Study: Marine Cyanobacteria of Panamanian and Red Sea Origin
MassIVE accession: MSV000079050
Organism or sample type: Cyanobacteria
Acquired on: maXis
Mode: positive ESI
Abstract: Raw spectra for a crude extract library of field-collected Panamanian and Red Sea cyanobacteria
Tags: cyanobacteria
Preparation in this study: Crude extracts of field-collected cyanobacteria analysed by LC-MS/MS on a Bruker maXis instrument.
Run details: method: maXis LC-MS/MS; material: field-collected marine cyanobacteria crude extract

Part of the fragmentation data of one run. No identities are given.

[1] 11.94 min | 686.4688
140.104:213 189.090:246 205.085:963 215.074:236 233.081:376 251.091:900 269.102:423 270.104:205 282.280:270 290.141:213 308.149:226 309.152:208 437.285:213 497.302:257 516.324:278 519.290:246 553.369:228 575.343:246 579.306:205 595.287:213 596.280:304 628.451:218 631.418:480 682.331:257 683.337:661 684.333:260 684.603:356 686.464:999

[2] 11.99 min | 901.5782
485.238:26 503.247:38 515.243:39 516.249:30 531.240:195 532.241:58 533.242:35 547.458:30 549.253:26 550.253:29 558.223:35 559.233:153 560.237:74 561.242:40 563.265:502 564.268:199 565.263:52 581.277:35 590.251:61 591.259:999 592.263:424 593.263:107 622.278:172 623.286:538 624.290:271 625.284:54 869.549:82 901.581:738

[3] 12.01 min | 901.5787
486.204:25 503.244:29 515.245:34 516.243:31 531.237:180 532.236:47 533.247:27 541.225:25 549.249:28 558.230:24 559.232:189 560.235:54 561.236:34 563.265:364 564.269:167 565.272:40 566.255:26 590.250:66 591.260:909 592.261:362 593.263:83 622.279:159 623.285:493 624.288:181 625.286:53 869.556:44 870.557:39 901.584:999

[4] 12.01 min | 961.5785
151.116:52 221.229:44 313.280:90 347.242:38 358.167:64 398.204:41 416.216:39 435.284:56 591.272:70 599.288:41 605.406:46 606.390:38 625.277:39 644.412:34 659.359:196 660.364:40 663.301:35 705.325:63 706.342:41 814.312:60 821.497:62 958.590:177 958.663:67 959.532:34 959.618:142 961.588:999

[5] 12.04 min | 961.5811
268.192:37 313.280:54 314.278:26 347.108:35 347.266:33 381.183:27 391.006:33 399.191:45 405.261:28 497.318:25 545.747:33 548.836:33 605.408:26 614.919:34 646.791:29 659.363:142 660.370:68 661.363:42 687.299:37 705.344:61 799.529:26 900.560:41 957.742:46 958.591:92 958.718:31 959.603:70 959.771:39 961.586:999

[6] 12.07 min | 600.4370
133.067:127 161.058:313 163.066:130 165.049:127 179.070:468 189.052:235 197.079:125 207.065:618 225.075:999 226.081:296 281.140:147 299.150:430 378.193:106 411.275:259 412.285:109 433.257:255 488.299:113 489.306:98 490.310:275 491.308:101 493.272:231 523.393:124 545.382:396 584.488:211 597.312:176 598.307:112 598.436:237 598.499:103

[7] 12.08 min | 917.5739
480.248:40 481.257:36 503.243:68 504.242:85 521.257:85 535.270:34 537.260:37 551.266:51 552.274:95 565.245:215 566.249:107 579.261:525 580.264:268 581.267:125 595.277:37 607.255:127 608.253:64 609.264:44 638.280:37 639.280:617 640.285:250 641.286:84 800.562:34 843.536:45 914.579:34 914.676:34 915.604:50 917.578:999

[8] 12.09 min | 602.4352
133.066:52 151.074:105 161.059:351 179.070:345 189.053:180 190.060:48 197.080:140 207.064:494 208.069:87 225.075:999 226.078:64 281.131:58 299.148:124 300.152:59 321.131:123 377.192:50 411.275:135 433.256:400 488.302:75 489.319:64 490.316:143 491.319:66 493.281:204 524.403:64 545.378:430 546.381:107 600.424:193 602.438:687

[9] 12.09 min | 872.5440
139.066:62 142.159:123 174.120:63 188.067:55 239.086:59 280.164:102 326.176:103 328.195:82 344.183:135 344.252:52 345.186:55 354.172:66 372.183:120 390.197:182 391.197:74 605.410:100 721.467:87 791.576:101 792.570:56 812.536:119 813.549:142 814.558:92 816.578:61 855.531:66 869.530:65 869.605:77 870.596:79 872.546:999

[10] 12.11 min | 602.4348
133.064:57 161.059:253 179.070:179 180.075:45 189.054:159 197.082:46 207.065:256 208.068:45 225.077:552 226.079:81 299.151:74 321.132:100 337.198:58 376.168:48 377.164:54 378.196:65 381.151:62 411.272:99 433.257:235 489.309:46 490.315:250 491.321:130 493.279:94 524.393:60 545.380:191 546.385:73 600.425:320 602.437:999

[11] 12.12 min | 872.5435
133.101:100 179.043:63 215.100:68 281.167:99 286.745:64 308.161:97 326.172:120 372.184:123 378.230:67 390.192:76 391.193:86 408.205:72 446.243:69 521.196:69 532.272:60 558.768:72 591.272:77 619.422:102 640.378:99 679.469:91 681.997:63 703.906:63 752.507:83 812.532:84 813.553:189 869.548:81 870.554:63 872.546:999

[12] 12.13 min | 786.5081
254.153:58 272.165:42 273.151:50 282.147:46 284.162:40 300.159:132 301.162:39 318.172:130 328.154:129 346.165:310 347.172:81 361.217:45 364.173:91 365.170:39 420.235:52 531.290:55 554.349:60 555.360:41 614.367:61 616.402:46 666.471:47 674.395:72 721.482:53 726.490:222 727.498:127 728.501:46 784.580:48 786.513:999

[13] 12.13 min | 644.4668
95.051:33 96.028:24 97.009:50 109.079:24 121.102:38 135.115:33 141.035:56 145.100:35 155.094:27 159.118:36 171.118:24 187.150:24 277.167:30 349.208:25 358.220:142 359.219:43 372.236:157 373.237:44 374.250:38 388.223:29 390.246:999 391.250:423 392.244:143 393.231:28 641.345:40 641.465:34 642.531:30 644.463:54

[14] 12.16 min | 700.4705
147.113:55 228.135:57 236.143:55 242.242:75 246.147:53 256.132:74 266.285:78 274.146:87 283.227:79 284.299:70 292.148:53 302.143:55 303.140:63 311.257:93 320.149:213 416.217:76 462.374:80 508.506:247 509.511:78 526.515:183 527.514:55 528.325:96 588.339:49 640.448:111 641.446:63 696.937:49 697.499:64 700.475:999

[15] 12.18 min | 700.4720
218.150:33 228.135:34 246.148:68 247.142:35 256.134:121 261.109:41 265.111:47 266.280:46 274.145:96 284.125:32 284.296:55 292.155:34 302.137:125 320.150:338 321.153:86 417.201:34 490.500:32 508.511:96 526.516:71 527.521:77 528.328:171 529.337:59 588.343:52 589.346:73 640.451:250 641.454:116 697.493:34 700.474:999

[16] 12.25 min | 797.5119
118.088:70 122.098:57 123.098:65 146.121:63 163.068:81 203.156:59 209.116:68 257.175:73 264.264:55 323.109:95 363.278:62 398.188:60 447.812:75 495.289:260 495.426:108 496.294:150 527.293:71 543.292:197 565.361:72 611.375:70 790.404:86 793.551:77 794.535:60 794.588:59 795.481:69 795.554:98 795.734:78 797.516:999

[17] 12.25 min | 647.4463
97.012:79 108.028:61 131.088:59 140.053:80 149.054:58 174.162:73 288.186:96 338.201:67 358.215:211 359.212:77 372.236:129 373.198:56 373.240:161 388.227:69 390.244:847 391.250:208 392.241:124 394.257:67 405.187:64 423.195:115 535.326:218 536.330:150 632.631:74 637.749:69 644.450:93 644.470:65 645.486:71 647.456:999

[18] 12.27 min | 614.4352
93.070:41 118.122:33 119.081:40 136.115:40 147.117:32 149.131:44 173.133:49 179.032:45 285.223:51 294.163:34 309.238:33 311.259:59 328.205:33 330.318:41 334.317:44 360.240:111 361.241:69 369.190:54 390.188:172 502.315:320 503.309:54 541.220:54 610.779:34 611.282:35 612.438:44 612.540:45 612.611:58 614.440:999

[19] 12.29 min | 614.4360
131.090:18 132.107:18 140.060:15 146.111:14 177.090:14 177.163:14 191.111:18 211.128:16 316.112:18 317.116:22 360.232:77 361.238:36 372.179:41 390.188:141 391.191:39 411.233:15 428.228:32 447.245:16 502.313:298 503.316:85 504.313:15 505.314:18 547.207:15 558.390:20 559.385:20 611.546:16 612.452:18 614.440:999

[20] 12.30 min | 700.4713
105.067:63 157.098:52 170.109:58 213.129:59 216.098:57 219.136:70 237.132:59 242.155:64 256.144:65 274.140:85 292.154:56 292.264:55 307.197:54 308.199:59 320.154:91 416.203:59 417.200:65 459.311:74 462.401:56 528.329:128 529.330:96 588.349:72 589.348:84 640.456:208 641.451:72 696.421:65 698.458:223 700.473:999

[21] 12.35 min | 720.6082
95.089:62 105.076:40 128.111:32 129.073:40 137.133:33 144.110:35 162.109:38 218.109:29 229.184:39 236.146:52 265.266:76 390.247:29 391.259:34 408.327:40 464.382:48 482.382:483 482.483:32 483.393:212 538.482:26 549.487:35 677.397:39 717.474:84 717.544:42 717.591:29 718.403:27 718.493:68 718.590:28 720.614:999

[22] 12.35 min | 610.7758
137.101:122 182.055:182 186.121:185 188.055:134 204.136:194 210.078:171 276.121:339 294.142:137 330.336:117 354.336:336 390.185:279 462.324:111 464.716:174 473.547:168 491.213:117 502.312:999 503.313:194 518.371:182 524.254:151 558.364:188 566.773:122 566.846:165 590.572:265 592.595:179 607.529:111 608.341:137

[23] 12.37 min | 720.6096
109.099:37 144.101:67 145.099:35 145.130:51 162.110:97 181.045:33 195.088:50 236.145:55 260.124:59 261.197:63 312.159:37 366.179:51 390.243:59 459.323:74 460.338:51 465.374:46 482.383:616 483.384:318 484.390:73 519.371:59 554.402:34 658.503:48 663.454:34 716.592:52 717.529:71 718.488:87 718.561:43 720.612:999

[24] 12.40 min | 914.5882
333.090:88 465.227:76 480.252:130 503.242:178 521.249:221 551.258:79 552.271:322 553.278:75 565.244:317 566.245:195 567.255:65 579.259:975 580.263:442 581.266:132 606.247:220 607.254:385 608.257:151 638.271:73 639.280:999 640.284:463 641.294:86 799.550:120 843.547:68 858.568:107 885.553:134 886.548:167 911.552:74 914.594:171

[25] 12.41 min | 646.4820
93.071:72 97.009:94 99.027:55 116.052:88 135.117:121 145.099:64 147.116:56 157.099:60 162.130:57 171.108:78 191.090:55 225.169:52 262.250:101 278.278:53 288.187:78 340.203:138 358.218:103 372.234:254 390.245:999 391.250:334 392.242:120 393.245:69 535.330:93 630.630:71 643.431:58 643.518:55 644.522:101 646.487:230

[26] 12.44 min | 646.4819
97.010:85 99.025:79 117.072:64 131.083:123 135.118:73 140.052:80 152.053:74 178.069:65 181.088:58 242.107:85 262.258:68 358.218:107 359.225:115 372.238:452 373.242:104 388.237:81 390.244:999 390.306:79 391.246:453 393.243:78 423.197:99 517.267:68 628.480:78 629.491:81 630.624:129 643.435:78 644.378:62 646.483:254

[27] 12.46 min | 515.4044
74.072:20 102.127:22 175.079:21 191.180:21 193.120:580 194.122:122 237.111:464 238.114:54 239.133:24 390.252:22 454.799:14 472.423:16 487.251:20 512.450:23 513.409:21 515.407:999

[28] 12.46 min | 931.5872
503.241:93 521.254:87 547.239:61 565.246:480 566.246:165 566.294:101 567.287:63 567.348:64 580.255:56 593.277:323 594.280:143 606.255:107 607.258:350 608.261:61 617.269:68 623.253:65 635.291:85 636.274:61 653.300:300 654.299:197 655.323:65 799.546:97 800.552:58 843.546:69 885.547:157 928.607:65 929.583:150 931.594:999

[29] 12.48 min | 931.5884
503.244:186 520.251:95 521.257:281 522.269:115 565.245:418 566.251:264 567.252:87 567.300:57 575.222:73 580.265:57 593.277:502 594.277:188 606.248:126 607.249:393 608.253:198 609.260:55 625.304:63 635.292:64 653.298:378 654.303:199 799.550:98 800.560:67 843.539:71 885.555:146 886.550:90 927.593:56 929.579:68 931.596:999

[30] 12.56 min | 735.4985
135.117:120 137.054:44 142.084:47 150.091:40 159.123:58 188.051:81 193.155:51 251.134:35 266.122:44 283.222:69 323.119:36 325.210:51 325.274:106 326.278:58 338.119:43 404.232:47 467.264:90 474.370:70 481.380:44 491.376:35 498.375:54 499.390:72 509.307:175 510.311:93 569.339:37 733.498:100 733.576:39 735.501:999
